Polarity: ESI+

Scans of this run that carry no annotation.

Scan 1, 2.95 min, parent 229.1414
95.085 [106]
96.085 [66]
99.039 [86]
115.077 [46]
167.029 [50]
168.070 [74]
183.037 [56]
185.987 [56]
193.123 [60]
210.153 [46]
211.105 [54]
211.128 [50]
225.045 [50]
229.141 [999]

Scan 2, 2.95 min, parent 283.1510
113.070 [83]
124.074 [93]
125.061 [124]
143.067 [78]
156.010 [189]
175.110 [81]
181.142 [81]
195.084 [83]
196.126 [83]
261.045 [144]
265.139 [101]
273.134 [119]
281.174 [114]
283.152 [999]

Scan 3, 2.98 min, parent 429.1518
89.062 [123]
95.052 [80]
125.098 [76]
214.107 [78]
232.072 [495]
233.076 [99]
234.083 [119]
243.043 [106]
247.129 [76]
353.185 [78]
392.209 [89]
412.175 [83]
427.212 [127]
429.154 [999]

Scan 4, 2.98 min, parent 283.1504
97.067 [62]
112.921 [62]
112.992 [64]
131.039 [87]
145.104 [61]
146.076 [61]
155.820 [62]
163.107 [93]
167.115 [68]
183.102 [102]
197.058 [59]
244.060 [61]
281.150 [104]
283.151 [999]

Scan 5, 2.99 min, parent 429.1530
93.074 [113]
151.080 [118]
165.095 [120]
211.099 [123]
232.071 [487]
232.100 [100]
234.085 [271]
277.131 [110]
321.154 [98]
328.163 [100]
412.148 [108]
427.194 [161]
427.266 [271]
429.153 [999]

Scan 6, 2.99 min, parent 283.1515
99.043 [56]
105.069 [102]
112.080 [64]
133.080 [73]
134.057 [60]
139.109 [83]
154.055 [62]
155.110 [98]
157.098 [60]
195.140 [69]
207.138 [58]
266.180 [90]
281.141 [108]
283.151 [999]

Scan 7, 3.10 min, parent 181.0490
95.049 [92]
110.035 [103]
125.061 [158]
125.963 [58]
129.052 [64]
141.957 [125]
142.026 [130]
143.050 [128]
145.099 [72]
147.070 [64]
147.117 [75]
151.000 [69]
159.969 [89]
181.051 [999]

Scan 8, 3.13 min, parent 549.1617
199.063 [114]
206.122 [117]
262.075 [106]
263.123 [106]
284.065 [154]
311.182 [106]
323.143 [160]
325.206 [137]
328.075 [111]
387.115 [137]
454.718 [120]
462.139 [106]
529.201 [117]
549.159 [999]

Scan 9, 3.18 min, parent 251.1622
107.086 [84]
115.056 [73]
129.069 [76]
132.078 [78]
137.049 [65]
145.061 [92]
173.061 [89]
174.965 [84]
190.163 [73]
229.061 [115]
233.155 [76]
239.099 [71]
245.073 [65]
251.164 [999]

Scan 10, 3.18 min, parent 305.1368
99.044 [73]
109.063 [71]
128.040 [71]
139.074 [76]
149.098 [101]
166.085 [73]
246.074 [71]
251.139 [76]
253.072 [78]
255.125 [73]
262.068 [73]
286.093 [82]
303.123 [110]
305.139 [999]

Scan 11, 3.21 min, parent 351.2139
161.134 [20]
162.038 [21]
165.092 [25]
167.068 [35]
191.082 [20]
191.108 [21]
212.096 [19]
235.095 [98]
284.102 [20]
293.174 [21]
333.207 [89]
334.215 [21]
349.196 [106]
351.213 [999]

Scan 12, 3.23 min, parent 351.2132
131.080 [27]
151.037 [24]
173.049 [22]
197.059 [18]
201.117 [18]
235.093 [102]
293.134 [36]
305.169 [18]
333.198 [49]
334.212 [20]
335.186 [19]
349.157 [44]
349.202 [81]
351.215 [999]

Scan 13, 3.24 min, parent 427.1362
181.084 [114]
231.066 [93]
251.135 [172]
262.148 [102]
296.187 [108]
311.208 [99]
313.092 [96]
365.149 [119]
379.851 [146]
391.230 [102]
425.215 [285]
425.252 [335]
425.304 [105]
427.136 [999]

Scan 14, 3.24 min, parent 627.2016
149.060 [118]
195.066 [83]
205.046 [180]
269.934 [118]
292.919 [95]
365.195 [151]
367.215 [165]
416.222 [91]
542.006 [165]
623.036 [153]
623.073 [103]
624.035 [999]
625.037 [169]
625.207 [291]

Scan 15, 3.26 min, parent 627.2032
165.061 [101]
205.050 [113]
219.061 [128]
227.919 [128]
263.076 [99]
315.156 [130]
358.141 [134]
365.192 [155]
367.210 [138]
623.021 [204]
624.032 [999]
625.034 [231]
625.306 [138]
627.209 [288]

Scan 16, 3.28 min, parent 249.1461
83.049 [50]
120.082 [120]
131.078 [63]
175.085 [46]
175.101 [55]
176.079 [55]
177.123 [42]
191.101 [59]
217.097 [52]
220.107 [94]
231.066 [61]
238.130 [65]
240.116 [48]
249.149 [999]

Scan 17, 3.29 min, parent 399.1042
125.062 [59]
159.034 [56]
176.041 [59]
191.099 [59]
250.039 [71]
263.093 [57]
267.096 [61]
291.157 [61]
310.105 [70]
353.195 [57]
363.217 [78]
391.116 [63]
397.214 [110]
399.107 [999]

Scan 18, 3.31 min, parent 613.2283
161.059 [163]
167.072 [999]
173.060 [140]
174.063 [200]
181.052 [205]
182.054 [205]
209.083 [154]
233.081 [220]
319.018 [123]
375.177 [143]
407.161 [120]
417.155 [737]
418.159 [217]
613.227 [468]

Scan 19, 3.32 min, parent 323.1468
99.043 [159]
121.100 [98]
140.999 [98]
148.047 [107]
161.085 [118]
180.075 [101]
181.048 [133]
262.069 [121]
287.164 [147]
303.205 [118]
304.156 [107]
307.186 [107]
321.168 [445]
323.148 [999]

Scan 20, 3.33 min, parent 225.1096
79.053 [102]
83.085 [197]
124.027 [125]
127.071 [99]
133.098 [145]
151.116 [85]
175.089 [89]
177.983 [76]
201.082 [95]
207.138 [184]
208.135 [92]
209.155 [102]
221.088 [92]
225.113 [999]

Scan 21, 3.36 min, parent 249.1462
91.060 [79]
125.095 [62]
178.998 [57]
195.160 [109]
197.047 [74]
202.852 [76]
205.118 [62]
210.049 [69]
220.093 [62]
221.082 [57]
226.142 [89]
233.064 [59]
247.131 [76]
249.146 [999]

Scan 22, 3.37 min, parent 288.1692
95.059 [100]
149.111 [118]
151.041 [153]
173.001 [150]
176.116 [200]
188.117 [141]
189.120 [165]
200.121 [123]
208.054 [97]
244.180 [999]
245.181 [270]
251.149 [126]
255.144 [97]
269.173 [100]

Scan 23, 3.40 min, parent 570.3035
125.000 [79]
184.072 [934]
187.076 [75]
191.064 [64]
259.093 [68]
323.210 [85]
331.162 [87]
333.110 [75]
355.154 [70]
405.086 [76]
451.229 [64]
567.312 [260]
568.329 [96]
570.302 [999]

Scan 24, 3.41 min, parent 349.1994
117.064 [38]
141.093 [52]
167.066 [46]
167.104 [37]
207.105 [49]
223.074 [40]
227.038 [35]
233.149 [43]
272.036 [38]
313.169 [74]
331.188 [53]
332.148 [38]
347.177 [43]
349.198 [999]

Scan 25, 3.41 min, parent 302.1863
175.072 [137]
184.057 [106]
186.101 [140]
188.095 [154]
188.124 [204]
190.125 [115]
258.200 [999]
259.198 [266]
267.004 [157]
269.185 [196]
285.013 [151]
294.089 [120]
300.188 [137]
302.184 [862]

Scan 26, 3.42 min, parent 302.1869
95.059 [114]
120.082 [62]
137.064 [99]
149.097 [50]
164.142 [57]
176.141 [121]
188.117 [110]
256.191 [52]
258.196 [999]
259.199 [216]
285.013 [77]
286.015 [77]
300.208 [49]
302.185 [619]

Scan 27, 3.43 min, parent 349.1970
126.067 [33]
159.076 [39]
169.101 [55]
201.134 [41]
205.129 [37]
217.077 [40]
290.223 [37]
310.979 [40]
313.159 [40]
331.157 [48]
333.205 [46]
347.152 [37]
347.192 [67]
349.197 [999]

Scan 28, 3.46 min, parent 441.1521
151.073 [49]
153.094 [63]
161.053 [48]
165.023 [47]
167.071 [39]
180.073 [45]
199.025 [43]
212.084 [43]
365.200 [43]
408.245 [42]
409.219 [49]
438.262 [43]
439.236 [79]
441.151 [999]

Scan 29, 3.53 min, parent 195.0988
97.059 [40]
134.111 [52]
135.046 [115]
151.037 [50]
159.119 [96]
163.034 [134]
171.090 [65]
173.017 [42]
173.052 [44]
175.049 [52]
176.075 [78]
176.153 [69]
179.107 [57]
195.096 [999]

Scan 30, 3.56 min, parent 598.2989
125.001 [64]
167.068 [44]
184.040 [33]
184.073 [999]
185.079 [100]
217.089 [27]
266.069 [25]
286.120 [28]
353.076 [25]
424.182 [29]
427.176 [27]
595.348 [33]
596.353 [32]
598.299 [495]
